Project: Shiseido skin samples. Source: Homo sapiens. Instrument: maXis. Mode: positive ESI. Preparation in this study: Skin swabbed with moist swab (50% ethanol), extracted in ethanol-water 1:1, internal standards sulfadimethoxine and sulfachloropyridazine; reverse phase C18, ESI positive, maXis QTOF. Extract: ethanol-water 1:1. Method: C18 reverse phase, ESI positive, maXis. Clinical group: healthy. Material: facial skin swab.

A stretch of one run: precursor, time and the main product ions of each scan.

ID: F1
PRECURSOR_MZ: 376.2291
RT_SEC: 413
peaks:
84.959 Th, 6
133.088 Th, 5
138.057 Th, 6
145.053 Th, 5
174.076 Th, 5
175.023 Th, 5
182.068 Th, 5
195.126 Th, 6
202.924 Th, 6
204.087 Th, 8
226.096 Th, 4
233.068 Th, 3
248.112 Th, 8
257.118 Th, 8
263.086 Th, 8
277.097 Th, 7
281.089 Th, 4
283.266 Th, 18
284.270 Th, 5
293.092 Th, 5
299.894 Th, 5
337.115 Th, 5
339.327 Th, 4
343.209 Th, 4
345.897 Th, 6
354.224 Th, 5
363.142 Th, 4
376.228 Th, 100
//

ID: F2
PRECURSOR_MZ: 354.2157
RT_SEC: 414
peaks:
139.115 Th, 5
149.131 Th, 5
157.019 Th, 6
161.064 Th, 6
163.145 Th, 5
176.072 Th, 9
189.162 Th, 7
191.073 Th, 11
206.036 Th, 5
213.084 Th, 6
230.930 Th, 6
235.105 Th, 17
237.063 Th, 6
237.139 Th, 5
245.222 Th, 9
263.093 Th, 10
263.232 Th, 18
264.081 Th, 7
281.242 Th, 6
283.260 Th, 25
284.260 Th, 10
289.100 Th, 6
307.107 Th, 15
325.041 Th, 5
337.114 Th, 7
337.277 Th, 9
338.134 Th, 7
354.216 Th, 100
//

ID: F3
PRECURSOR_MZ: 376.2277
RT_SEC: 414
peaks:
117.996 Th, 4
132.162 Th, 4
160.056 Th, 5
182.069 Th, 4
189.038 Th, 4
192.026 Th, 5
195.125 Th, 30
207.056 Th, 6
213.041 Th, 4
220.073 Th, 5
226.100 Th, 6
230.908 Th, 4
235.103 Th, 5
249.062 Th, 4
256.106 Th, 6
257.116 Th, 7
258.114 Th, 6
263.080 Th, 6
277.110 Th, 5
279.162 Th, 4
283.262 Th, 17
284.263 Th, 8
301.219 Th, 5
307.112 Th, 7
312.299 Th, 4
341.259 Th, 4
364.860 Th, 6
376.227 Th, 100
//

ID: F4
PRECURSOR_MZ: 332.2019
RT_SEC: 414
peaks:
124.108 Th, 4
125.084 Th, 5
147.044 Th, 5
151.092 Th, 5
151.108 Th, 8
152.056 Th, 5
160.051 Th, 5
167.062 Th, 4
175.032 Th, 6
204.082 Th, 10
207.057 Th, 5
213.090 Th, 14
219.049 Th, 10
241.064 Th, 4
255.236 Th, 6
258.895 Th, 6
267.155 Th, 4
277.094 Th, 4
283.261 Th, 12
285.167 Th, 4
293.095 Th, 9
303.191 Th, 7
304.187 Th, 13
318.973 Th, 4
319.098 Th, 5
328.249 Th, 6
330.695 Th, 7
332.202 Th, 100
//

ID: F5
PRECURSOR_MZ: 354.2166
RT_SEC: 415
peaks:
93.076 Th, 3
95.084 Th, 6
121.098 Th, 4
152.058 Th, 4
160.056 Th, 3
167.066 Th, 4
173.061 Th, 4
179.177 Th, 4
182.069 Th, 7
201.181 Th, 4
204.081 Th, 6
226.102 Th, 5
235.099 Th, 20
237.074 Th, 4
245.226 Th, 6
255.257 Th, 3
263.111 Th, 4
263.239 Th, 7
272.877 Th, 3
279.169 Th, 5
283.264 Th, 15
286.182 Th, 4
293.087 Th, 9
308.901 Th, 3
326.915 Th, 4
337.270 Th, 9
345.713 Th, 4
354.215 Th, 100
//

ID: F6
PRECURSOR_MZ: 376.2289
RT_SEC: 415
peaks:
107.071 Th, 6
107.090 Th, 4
131.107 Th, 5
133.087 Th, 4
165.165 Th, 4
177.139 Th, 6
211.087 Th, 6
219.053 Th, 8
226.095 Th, 8
248.111 Th, 8
256.114 Th, 4
263.080 Th, 12
267.078 Th, 4
269.254 Th, 5
283.263 Th, 10
285.269 Th, 5
288.171 Th, 4
293.092 Th, 5
301.186 Th, 8
301.682 Th, 6
307.103 Th, 7
317.225 Th, 3
323.196 Th, 6
337.113 Th, 4
355.207 Th, 6
356.198 Th, 5
374.195 Th, 3
376.228 Th, 100
//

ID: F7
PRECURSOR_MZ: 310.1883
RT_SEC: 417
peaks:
97.993 Th, 24
131.002 Th, 43
132.036 Th, 33
145.012 Th, 17
147.051 Th, 38
160.061 Th, 58
163.028 Th, 43
173.935 Th, 34
175.966 Th, 9
177.004 Th, 16
191.076 Th, 81
192.066 Th, 7
201.145 Th, 17
203.219 Th, 9
213.047 Th, 40
219.050 Th, 27
229.219 Th, 28
230.218 Th, 21
255.228 Th, 43
282.087 Th, 23
283.262 Th, 85
292.931 Th, 30
293.098 Th, 36
294.283 Th, 32
303.184 Th, 100
//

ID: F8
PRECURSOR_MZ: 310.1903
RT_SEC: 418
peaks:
85.101 Th, 12
154.051 Th, 9
160.060 Th, 9
161.061 Th, 13
167.139 Th, 7
182.071 Th, 18
191.075 Th, 34
205.037 Th, 10
219.056 Th, 10
224.119 Th, 10
235.112 Th, 10
247.221 Th, 13
256.233 Th, 7
257.067 Th, 8
263.080 Th, 20
266.162 Th, 10
280.271 Th, 10
283.266 Th, 22
284.711 Th, 9
285.169 Th, 24
285.216 Th, 10
290.896 Th, 7
293.291 Th, 12
301.213 Th, 15
303.180 Th, 83
304.189 Th, 7
306.372 Th, 10
310.192 Th, 100
//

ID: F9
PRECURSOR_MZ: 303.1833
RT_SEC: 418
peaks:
133.120 Th, 1
149.135 Th, 5
257.228 Th, 4
258.239 Th, 7
267.164 Th, 13
268.162 Th, 3
285.167 Th, 16
285.218 Th, 2
285.267 Th, 3
286.172 Th, 1
301.678 Th, 4
303.184 Th, 100
//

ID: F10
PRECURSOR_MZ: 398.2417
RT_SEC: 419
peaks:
135.076 Th, 4
157.016 Th, 4
172.035 Th, 3
189.071 Th, 3
190.983 Th, 3
204.088 Th, 4
213.089 Th, 3
219.057 Th, 7
223.038 Th, 3
226.092 Th, 10
236.153 Th, 3
248.117 Th, 7
255.238 Th, 4
257.080 Th, 3
270.117 Th, 11
283.236 Th, 3
283.258 Th, 3
292.302 Th, 4
301.174 Th, 3
305.086 Th, 3
307.104 Th, 5
317.207 Th, 4
323.192 Th, 4
330.209 Th, 3
345.225 Th, 4
376.235 Th, 4
396.343 Th, 3
398.241 Th, 100
//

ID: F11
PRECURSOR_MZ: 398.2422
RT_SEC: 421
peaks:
167.063 Th, 7
169.018 Th, 3
182.037 Th, 6
182.071 Th, 6
201.043 Th, 5
203.052 Th, 4
204.081 Th, 9
207.050 Th, 7
219.052 Th, 3
225.063 Th, 4
226.100 Th, 11
237.064 Th, 5
248.115 Th, 5
263.075 Th, 7
268.101 Th, 5
270.118 Th, 3
283.260 Th, 13
284.266 Th, 3
286.174 Th, 3
301.196 Th, 3
319.095 Th, 3
321.182 Th, 3
337.119 Th, 3
346.721 Th, 3
351.677 Th, 4
376.291 Th, 4
381.145 Th, 6
398.241 Th, 100
//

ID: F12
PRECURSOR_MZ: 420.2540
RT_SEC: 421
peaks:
95.085 Th, 5
125.130 Th, 5
127.104 Th, 3
133.062 Th, 6
133.086 Th, 5
162.058 Th, 7
167.066 Th, 8
189.043 Th, 5
204.081 Th, 9
205.087 Th, 9
248.107 Th, 8
257.068 Th, 5
263.085 Th, 5
277.097 Th, 4
283.273 Th, 7
286.185 Th, 14
293.091 Th, 7
301.136 Th, 7
308.691 Th, 5
323.191 Th, 7
324.295 Th, 8
330.196 Th, 7
331.208 Th, 4
363.138 Th, 7
398.239 Th, 4
399.342 Th, 4
401.302 Th, 4
420.256 Th, 100
//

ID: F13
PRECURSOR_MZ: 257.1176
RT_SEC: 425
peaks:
93.071 Th, 70
113.058 Th, 54
131.001 Th, 33
159.095 Th, 41
178.041 Th, 66
178.145 Th, 33
186.051 Th, 67
189.153 Th, 43
191.173 Th, 47
191.994 Th, 29
202.054 Th, 54
204.078 Th, 65
205.044 Th, 41
208.029 Th, 42
212.057 Th, 42
212.145 Th, 43
220.211 Th, 39
221.145 Th, 38
223.045 Th, 60
224.054 Th, 27
227.738 Th, 45
238.074 Th, 30
240.084 Th, 34
241.059 Th, 46
245.165 Th, 74
246.155 Th, 100
250.966 Th, 46
254.075 Th, 37
//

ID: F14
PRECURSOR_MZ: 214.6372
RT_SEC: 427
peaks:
81.111 Th, 33
130.996 Th, 13
132.001 Th, 23
149.014 Th, 68
153.008 Th, 33
165.165 Th, 36
167.025 Th, 100
174.968 Th, 38
179.002 Th, 25
206.980 Th, 16
212.148 Th, 44
213.084 Th, 23
//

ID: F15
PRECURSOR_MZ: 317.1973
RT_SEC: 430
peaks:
81.074 Th, 3
111.118 Th, 2
154.059 Th, 4
175.028 Th, 2
176.073 Th, 3
181.045 Th, 3
181.157 Th, 2
189.040 Th, 2
198.084 Th, 39
199.084 Th, 3
201.045 Th, 2
205.039 Th, 3
207.054 Th, 8
215.066 Th, 3
219.052 Th, 5
221.064 Th, 2
237.067 Th, 4
245.066 Th, 3
251.098 Th, 2
259.120 Th, 3
263.082 Th, 8
283.262 Th, 17
284.271 Th, 7
291.169 Th, 3
299.187 Th, 2
307.107 Th, 9
311.207 Th, 3
317.197 Th, 100
//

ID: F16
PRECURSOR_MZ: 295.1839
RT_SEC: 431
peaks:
154.056 Th, 5
163.030 Th, 4
167.062 Th, 3
176.070 Th, 49
177.075 Th, 4
181.040 Th, 2
189.044 Th, 6
207.052 Th, 7
219.053 Th, 8
224.130 Th, 2
237.071 Th, 4
237.224 Th, 2
251.082 Th, 2
255.123 Th, 2
263.081 Th, 12
273.131 Th, 4
281.085 Th, 2
283.262 Th, 21
284.265 Th, 6
295.186 Th, 100
//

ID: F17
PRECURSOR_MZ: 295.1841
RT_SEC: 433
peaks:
154.058 Th, 11
167.066 Th, 3
176.070 Th, 56
189.042 Th, 2
193.038 Th, 4
207.052 Th, 3
219.053 Th, 9
237.064 Th, 3
263.079 Th, 19
264.090 Th, 3
281.098 Th, 4
283.264 Th, 15
295.185 Th, 100
//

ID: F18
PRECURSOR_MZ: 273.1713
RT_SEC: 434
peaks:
132.044 Th, 7
141.048 Th, 16
154.057 Th, 82
189.043 Th, 8
193.036 Th, 5
207.058 Th, 8
219.052 Th, 11
220.062 Th, 4
225.063 Th, 5
237.069 Th, 9
251.158 Th, 34
260.162 Th, 8
263.078 Th, 37
273.169 Th, 100
//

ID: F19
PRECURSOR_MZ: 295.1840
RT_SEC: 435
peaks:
154.058 Th, 5
167.072 Th, 2
176.030 Th, 2
176.070 Th, 39
193.046 Th, 2
207.053 Th, 4
219.053 Th, 3
237.068 Th, 2
251.084 Th, 2
263.081 Th, 14
281.095 Th, 2
283.265 Th, 16
284.257 Th, 2
289.098 Th, 2
295.185 Th, 100
//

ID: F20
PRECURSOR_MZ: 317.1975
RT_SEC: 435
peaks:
83.090 Th, 1
95.093 Th, 1
141.049 Th, 1
145.054 Th, 4
154.055 Th, 1
163.029 Th, 2
167.065 Th, 10
168.077 Th, 2
175.026 Th, 4
176.073 Th, 5
189.044 Th, 4
189.078 Th, 5
193.038 Th, 2
198.082 Th, 33
199.090 Th, 2
207.054 Th, 2
219.056 Th, 8
225.060 Th, 1
237.061 Th, 3
245.072 Th, 2
251.083 Th, 1
263.082 Th, 10
277.091 Th, 1
283.264 Th, 28
284.266 Th, 3
307.105 Th, 14
308.111 Th, 5
317.198 Th, 100
//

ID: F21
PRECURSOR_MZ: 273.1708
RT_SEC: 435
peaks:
132.043 Th, 8
141.050 Th, 5
154.057 Th, 75
155.057 Th, 4
175.026 Th, 7
193.034 Th, 3
207.053 Th, 5
219.055 Th, 8
237.065 Th, 14
251.160 Th, 12
263.079 Th, 20
264.083 Th, 3
273.171 Th, 100
//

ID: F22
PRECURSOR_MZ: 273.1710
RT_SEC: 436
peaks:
132.043 Th, 6
154.057 Th, 100
155.059 Th, 5
207.053 Th, 4
219.052 Th, 9
237.065 Th, 14
251.158 Th, 15
263.080 Th, 35
273.171 Th, 98
//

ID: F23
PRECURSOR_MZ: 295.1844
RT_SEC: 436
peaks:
154.058 Th, 7
175.028 Th, 5
176.070 Th, 46
177.073 Th, 3
189.040 Th, 3
193.038 Th, 2
207.057 Th, 3
219.050 Th, 4
237.066 Th, 5
263.080 Th, 12
264.088 Th, 2
281.089 Th, 3
283.261 Th, 13
289.102 Th, 2
295.185 Th, 100
//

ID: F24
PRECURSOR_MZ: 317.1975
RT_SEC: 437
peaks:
83.086 Th, 2
139.052 Th, 2
145.017 Th, 1
145.050 Th, 1
154.055 Th, 1
163.026 Th, 1
167.062 Th, 3
189.041 Th, 3
189.077 Th, 6
198.083 Th, 15
199.083 Th, 2
200.081 Th, 1
207.052 Th, 3
219.053 Th, 3
225.066 Th, 1
233.072 Th, 2
237.063 Th, 1
251.081 Th, 1
263.082 Th, 8
264.081 Th, 2
283.261 Th, 17
284.267 Th, 7
285.273 Th, 1
286.183 Th, 1
289.099 Th, 2
307.107 Th, 13
308.107 Th, 2
317.198 Th, 100
//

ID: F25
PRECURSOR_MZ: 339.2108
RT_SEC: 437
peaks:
145.053 Th, 2
152.063 Th, 2
167.066 Th, 6
182.038 Th, 2
189.043 Th, 2
189.075 Th, 4
198.086 Th, 2
201.046 Th, 2
207.055 Th, 4
211.090 Th, 3
219.055 Th, 4
220.097 Th, 8
235.065 Th, 2
251.087 Th, 2
251.168 Th, 2
263.080 Th, 8
273.172 Th, 5
283.264 Th, 21
284.267 Th, 2
286.173 Th, 2
307.104 Th, 14
308.109 Th, 2
317.201 Th, 5
320.197 Th, 3
337.164 Th, 2
337.207 Th, 4
337.307 Th, 2
339.211 Th, 100
//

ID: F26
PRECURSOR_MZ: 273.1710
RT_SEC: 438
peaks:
154.056 Th, 77
175.025 Th, 5
193.039 Th, 5
219.056 Th, 7
237.066 Th, 6
263.081 Th, 16
273.171 Th, 100
//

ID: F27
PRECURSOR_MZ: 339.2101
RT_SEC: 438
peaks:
118.996 Th, 4
125.131 Th, 4
145.055 Th, 4
152.064 Th, 5
154.060 Th, 7
167.062 Th, 24
176.073 Th, 11
189.043 Th, 5
189.079 Th, 8
193.042 Th, 4
198.092 Th, 4
201.043 Th, 5
211.091 Th, 7
220.104 Th, 9
221.101 Th, 9
263.083 Th, 5
264.177 Th, 4
266.058 Th, 4
283.260 Th, 30
286.194 Th, 4
307.108 Th, 13
308.110 Th, 4
315.168 Th, 6
317.199 Th, 5
319.187 Th, 6
336.212 Th, 4
337.204 Th, 44
339.211 Th, 100
//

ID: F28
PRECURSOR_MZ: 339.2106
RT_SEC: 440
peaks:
114.138 Th, 4
168.062 Th, 7
185.048 Th, 4
198.080 Th, 8
211.095 Th, 5
217.077 Th, 4
220.098 Th, 12
233.070 Th, 3
237.029 Th, 4
241.109 Th, 5
247.246 Th, 7
250.247 Th, 3
263.087 Th, 4
281.096 Th, 5
283.263 Th, 19
284.263 Th, 9
287.081 Th, 4
303.188 Th, 4
307.101 Th, 4
308.108 Th, 4
317.194 Th, 6
319.186 Th, 10
320.189 Th, 5
321.211 Th, 7
321.278 Th, 4
325.119 Th, 3
337.203 Th, 14
339.213 Th, 100
//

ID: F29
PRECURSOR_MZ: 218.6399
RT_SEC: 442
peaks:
94.071 Th, 12
98.975 Th, 29
119.002 Th, 11
122.108 Th, 13
131.001 Th, 39
163.148 Th, 10
167.019 Th, 44
191.058 Th, 12
194.988 Th, 19
207.136 Th, 16
207.778 Th, 5
216.137 Th, 30
217.108 Th, 100
//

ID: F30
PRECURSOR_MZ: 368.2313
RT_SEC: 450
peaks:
111.090 Th, 5
132.104 Th, 3
160.057 Th, 4
166.929 Th, 4
167.063 Th, 4
204.082 Th, 5
205.038 Th, 5
207.052 Th, 3
212.952 Th, 4
213.091 Th, 4
219.049 Th, 5
226.098 Th, 4
228.271 Th, 3
235.106 Th, 11
264.069 Th, 4
275.086 Th, 4
277.107 Th, 3
280.928 Th, 6
283.252 Th, 3
293.180 Th, 4
311.247 Th, 3
311.297 Th, 16
315.201 Th, 4
319.100 Th, 3
324.321 Th, 3
347.223 Th, 5
366.257 Th, 3
368.231 Th, 100
//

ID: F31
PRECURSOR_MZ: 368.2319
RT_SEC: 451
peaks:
135.117 Th, 4
160.058 Th, 6
167.062 Th, 4
169.064 Th, 5
175.049 Th, 3
182.066 Th, 8
183.084 Th, 5
189.044 Th, 4
204.075 Th, 5
213.091 Th, 5
219.062 Th, 4
220.055 Th, 4
227.103 Th, 4
233.065 Th, 4
235.102 Th, 7
236.097 Th, 7
237.064 Th, 5
245.072 Th, 4
251.084 Th, 6
263.089 Th, 7
284.252 Th, 3
311.286 Th, 5
315.197 Th, 4
321.115 Th, 5
327.160 Th, 4
333.126 Th, 4
351.140 Th, 5
368.232 Th, 100
//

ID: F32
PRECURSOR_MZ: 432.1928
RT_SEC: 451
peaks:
149.021 Th, 6
172.049 Th, 3
198.034 Th, 2
202.093 Th, 2
204.083 Th, 2
211.096 Th, 4
228.026 Th, 3
242.037 Th, 4
250.263 Th, 2
252.059 Th, 3
263.083 Th, 3
266.079 Th, 6
274.061 Th, 10
275.022 Th, 2
276.072 Th, 2
276.081 Th, 2
285.037 Th, 2
286.027 Th, 8
300.042 Th, 5
301.043 Th, 2
302.054 Th, 10
303.060 Th, 4
304.053 Th, 7
330.088 Th, 13
332.084 Th, 7
348.106 Th, 2
409.189 Th, 3
432.193 Th, 100
//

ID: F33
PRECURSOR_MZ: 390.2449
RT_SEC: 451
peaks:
160.055 Th, 6
163.027 Th, 4
171.112 Th, 6
175.025 Th, 5
182.073 Th, 4
187.154 Th, 4
207.057 Th, 4
218.869 Th, 5
219.050 Th, 9
226.095 Th, 5
235.096 Th, 5
237.067 Th, 4
248.092 Th, 5
251.143 Th, 5
257.113 Th, 20
263.078 Th, 10
293.089 Th, 8
307.097 Th, 5
311.296 Th, 23
312.290 Th, 6
315.702 Th, 5
359.229 Th, 4
363.158 Th, 4
371.772 Th, 3
378.148 Th, 4
388.286 Th, 5
388.421 Th, 4
390.244 Th, 100
//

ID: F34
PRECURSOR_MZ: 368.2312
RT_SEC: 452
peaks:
160.057 Th, 4
175.032 Th, 7
177.044 Th, 4
189.070 Th, 4
204.083 Th, 10
219.051 Th, 6
221.059 Th, 4
226.097 Th, 6
227.099 Th, 4
233.075 Th, 5
234.095 Th, 4
235.102 Th, 10
237.062 Th, 4
239.238 Th, 3
249.074 Th, 5
263.081 Th, 6
267.066 Th, 3
293.188 Th, 5
294.102 Th, 5
295.177 Th, 3
311.293 Th, 10
312.294 Th, 8
315.201 Th, 7
337.141 Th, 3
338.121 Th, 4
358.255 Th, 3
366.167 Th, 4
368.231 Th, 100
//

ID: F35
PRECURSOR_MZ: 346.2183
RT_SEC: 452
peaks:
95.083 Th, 5
123.120 Th, 5
160.058 Th, 6
161.059 Th, 9
167.016 Th, 5
167.066 Th, 10
172.080 Th, 8
182.072 Th, 7
193.032 Th, 7
204.082 Th, 7
205.043 Th, 8
205.141 Th, 8
213.089 Th, 20
214.086 Th, 9
237.057 Th, 5
249.072 Th, 6
253.248 Th, 6
269.248 Th, 36
270.253 Th, 19
283.261 Th, 14
293.092 Th, 11
293.183 Th, 6
294.089 Th, 7
307.104 Th, 8
311.297 Th, 12
312.317 Th, 5
313.281 Th, 6
346.219 Th, 100
//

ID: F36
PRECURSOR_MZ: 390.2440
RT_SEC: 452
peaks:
154.057 Th, 4
167.066 Th, 3
176.073 Th, 5
182.073 Th, 5
195.076 Th, 5
204.089 Th, 5
226.092 Th, 3
235.100 Th, 4
236.109 Th, 4
247.084 Th, 3
248.108 Th, 5
249.061 Th, 3
251.082 Th, 4
257.116 Th, 6
259.129 Th, 4
293.082 Th, 3
294.097 Th, 3
300.192 Th, 4
307.116 Th, 4
311.298 Th, 21
319.106 Th, 4
337.228 Th, 4
353.143 Th, 3
362.877 Th, 4
368.738 Th, 5
381.130 Th, 3
383.141 Th, 4
390.246 Th, 100
//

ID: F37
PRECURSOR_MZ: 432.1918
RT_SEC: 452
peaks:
195.938 Th, 12
208.078 Th, 19
210.050 Th, 22
226.095 Th, 15
237.061 Th, 17
248.107 Th, 16
254.203 Th, 17
263.083 Th, 23
270.130 Th, 22
276.055 Th, 14
277.204 Th, 17
286.028 Th, 14
289.089 Th, 14
290.257 Th, 20
292.138 Th, 22
297.277 Th, 31
301.800 Th, 15
303.067 Th, 15
306.158 Th, 23
311.289 Th, 38
330.086 Th, 30
337.123 Th, 20
359.227 Th, 24
393.837 Th, 21
404.152 Th, 19
416.809 Th, 20
429.363 Th, 22
432.194 Th, 100
//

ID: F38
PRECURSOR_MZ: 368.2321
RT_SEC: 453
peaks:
109.103 Th, 6
148.972 Th, 6
166.043 Th, 6
168.065 Th, 5
175.023 Th, 7
182.069 Th, 27
185.054 Th, 5
192.980 Th, 5
195.073 Th, 7
205.086 Th, 7
207.041 Th, 8
217.035 Th, 6
235.101 Th, 14
238.150 Th, 8
263.076 Th, 6
263.140 Th, 5
270.163 Th, 7
281.098 Th, 5
311.292 Th, 29
312.299 Th, 5
315.203 Th, 15
320.886 Th, 7
332.230 Th, 6
337.215 Th, 5
338.119 Th, 5
349.977 Th, 6
353.281 Th, 5
368.234 Th, 100
//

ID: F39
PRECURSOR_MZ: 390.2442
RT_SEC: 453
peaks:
99.042 Th, 6
107.082 Th, 6
182.071 Th, 6
189.078 Th, 16
203.915 Th, 5
204.082 Th, 15
205.036 Th, 4
207.054 Th, 15
219.048 Th, 6
226.093 Th, 7
229.188 Th, 5
235.105 Th, 7
245.072 Th, 15
257.118 Th, 14
263.077 Th, 5
265.089 Th, 4
277.099 Th, 4
281.081 Th, 5
293.100 Th, 6
311.295 Th, 28
312.297 Th, 15
337.214 Th, 7
355.292 Th, 6
368.217 Th, 5
369.777 Th, 5
381.133 Th, 8
388.269 Th, 5
390.245 Th, 100
//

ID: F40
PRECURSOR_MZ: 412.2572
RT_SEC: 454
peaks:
153.088 Th, 5
182.069 Th, 5
189.076 Th, 5
193.038 Th, 4
195.074 Th, 5
200.178 Th, 4
204.082 Th, 5
205.037 Th, 4
209.068 Th, 4
219.049 Th, 13
221.077 Th, 6
226.095 Th, 21
232.058 Th, 5
260.216 Th, 4
263.075 Th, 7
279.134 Th, 4
293.189 Th, 5
298.881 Th, 6
307.110 Th, 9
311.295 Th, 9
346.721 Th, 5
351.187 Th, 5
360.248 Th, 4
363.134 Th, 5
373.282 Th, 4
389.113 Th, 6
393.372 Th, 5
412.263 Th, 100
//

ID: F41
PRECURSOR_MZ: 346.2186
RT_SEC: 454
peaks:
127.149 Th, 8
160.064 Th, 8
169.062 Th, 5
182.070 Th, 7
204.079 Th, 8
213.088 Th, 20
213.188 Th, 7
220.060 Th, 5
221.074 Th, 6
251.083 Th, 7
263.082 Th, 5
268.262 Th, 5
269.248 Th, 20
270.249 Th, 7
271.244 Th, 5
293.090 Th, 23
297.277 Th, 8
301.209 Th, 7
307.095 Th, 6
311.292 Th, 19
311.358 Th, 4
313.321 Th, 6
326.272 Th, 5
327.206 Th, 10
337.112 Th, 13
339.262 Th, 7
344.178 Th, 6
346.217 Th, 100
//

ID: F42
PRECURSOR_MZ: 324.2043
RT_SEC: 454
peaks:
123.036 Th, 9
125.034 Th, 1
149.079 Th, 4
161.059 Th, 6
183.074 Th, 7
191.076 Th, 8
193.039 Th, 5
205.090 Th, 16
215.064 Th, 4
218.968 Th, 1
219.051 Th, 5
234.057 Th, 4
237.065 Th, 5
263.083 Th, 7
267.265 Th, 2
277.099 Th, 15
279.105 Th, 4
283.263 Th, 5
284.267 Th, 4
287.902 Th, 5
293.091 Th, 2
299.251 Th, 1
311.305 Th, 8
312.300 Th, 5
321.120 Th, 6
322.269 Th, 3
324.204 Th, 100
//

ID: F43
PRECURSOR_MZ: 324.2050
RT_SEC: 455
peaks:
145.021 Th, 8
147.047 Th, 8
183.925 Th, 2
189.046 Th, 8
191.078 Th, 24
192.076 Th, 9
205.146 Th, 8
219.055 Th, 4
233.072 Th, 8
249.072 Th, 7
263.081 Th, 18
267.163 Th, 13
273.176 Th, 8
275.233 Th, 9
283.241 Th, 9
288.943 Th, 5
293.090 Th, 8
294.232 Th, 12
301.183 Th, 7
301.840 Th, 7
303.851 Th, 2
311.294 Th, 20
319.095 Th, 2
321.120 Th, 7
322.166 Th, 6
324.206 Th, 100
//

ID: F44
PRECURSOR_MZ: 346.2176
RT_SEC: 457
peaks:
83.087 Th, 10
135.121 Th, 9
138.043 Th, 7
159.045 Th, 4
160.055 Th, 11
178.113 Th, 7
181.031 Th, 6
182.079 Th, 14
204.075 Th, 5
207.057 Th, 6
213.079 Th, 8
219.058 Th, 13
223.117 Th, 9
226.106 Th, 12
269.248 Th, 65
270.253 Th, 8
271.250 Th, 11
275.083 Th, 5
285.229 Th, 9
293.083 Th, 6
293.188 Th, 10
310.909 Th, 5
312.247 Th, 4
312.297 Th, 12
327.199 Th, 7
328.212 Th, 8
330.876 Th, 9
346.219 Th, 100
//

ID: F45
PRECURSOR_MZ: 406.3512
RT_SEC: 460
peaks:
283.262 Th, 100
284.263 Th, 23
389.319 Th, 11
390.330 Th, 5
//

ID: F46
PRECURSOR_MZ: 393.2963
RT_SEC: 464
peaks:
167.033 Th, 2
214.140 Th, 2
253.094 Th, 1
277.172 Th, 2
304.218 Th, 1
314.259 Th, 2
317.890 Th, 2
327.228 Th, 4
329.768 Th, 1
339.216 Th, 3
341.308 Th, 2
385.227 Th, 1
389.001 Th, 1
390.439 Th, 1
391.283 Th, 1
393.296 Th, 100
//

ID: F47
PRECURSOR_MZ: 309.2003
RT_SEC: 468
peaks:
97.099 Th, 7
153.157 Th, 7
154.059 Th, 14
175.062 Th, 7
176.070 Th, 95
181.038 Th, 9
197.033 Th, 4
207.050 Th, 7
211.048 Th, 8
219.049 Th, 12
237.060 Th, 7
263.082 Th, 24
276.904 Th, 9
284.697 Th, 5
288.205 Th, 7
290.896 Th, 6
307.104 Th, 22
307.139 Th, 4
309.199 Th, 100
//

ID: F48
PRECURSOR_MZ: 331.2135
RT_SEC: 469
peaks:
95.017 Th, 3
97.098 Th, 4
154.053 Th, 4
163.023 Th, 3
167.071 Th, 6
175.027 Th, 3
176.070 Th, 5
181.042 Th, 3
189.042 Th, 4
189.078 Th, 9
198.082 Th, 47
219.054 Th, 8
220.060 Th, 3
233.079 Th, 4
237.067 Th, 5
238.059 Th, 3
251.273 Th, 4
263.080 Th, 13
283.154 Th, 3
300.191 Th, 4
307.105 Th, 25
309.204 Th, 3
309.704 Th, 4
311.294 Th, 38
312.299 Th, 10
313.299 Th, 6
329.158 Th, 4
331.214 Th, 100
//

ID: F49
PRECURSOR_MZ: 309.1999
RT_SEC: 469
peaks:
95.083 Th, 5
154.054 Th, 15
158.923 Th, 4
163.034 Th, 5
167.061 Th, 7
176.070 Th, 76
177.072 Th, 6
184.167 Th, 6
189.043 Th, 8
193.030 Th, 6
219.052 Th, 4
230.925 Th, 3
237.063 Th, 8
254.238 Th, 4
263.080 Th, 30
275.269 Th, 3
287.178 Th, 4
289.091 Th, 3
307.104 Th, 14
307.163 Th, 3
309.199 Th, 100
//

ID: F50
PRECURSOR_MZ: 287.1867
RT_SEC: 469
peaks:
95.083 Th, 7
132.047 Th, 12
145.015 Th, 18
153.049 Th, 12
154.056 Th, 100
163.034 Th, 8
175.024 Th, 11
193.035 Th, 6
207.054 Th, 6
219.050 Th, 28
237.058 Th, 20
240.917 Th, 8
240.949 Th, 7
263.078 Th, 42
265.078 Th, 7
265.176 Th, 13
271.265 Th, 12
281.083 Th, 7
285.280 Th, 9
287.188 Th, 36
//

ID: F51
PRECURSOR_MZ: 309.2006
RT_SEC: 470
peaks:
91.053 Th, 3
100.075 Th, 2
111.117 Th, 2
125.134 Th, 2
156.137 Th, 2
167.075 Th, 3
176.070 Th, 47
177.069 Th, 3
194.158 Th, 2
207.046 Th, 3
219.050 Th, 2
237.064 Th, 3
237.098 Th, 2
289.105 Th, 4
290.880 Th, 3
291.267 Th, 4
307.109 Th, 14
309.200 Th, 100
//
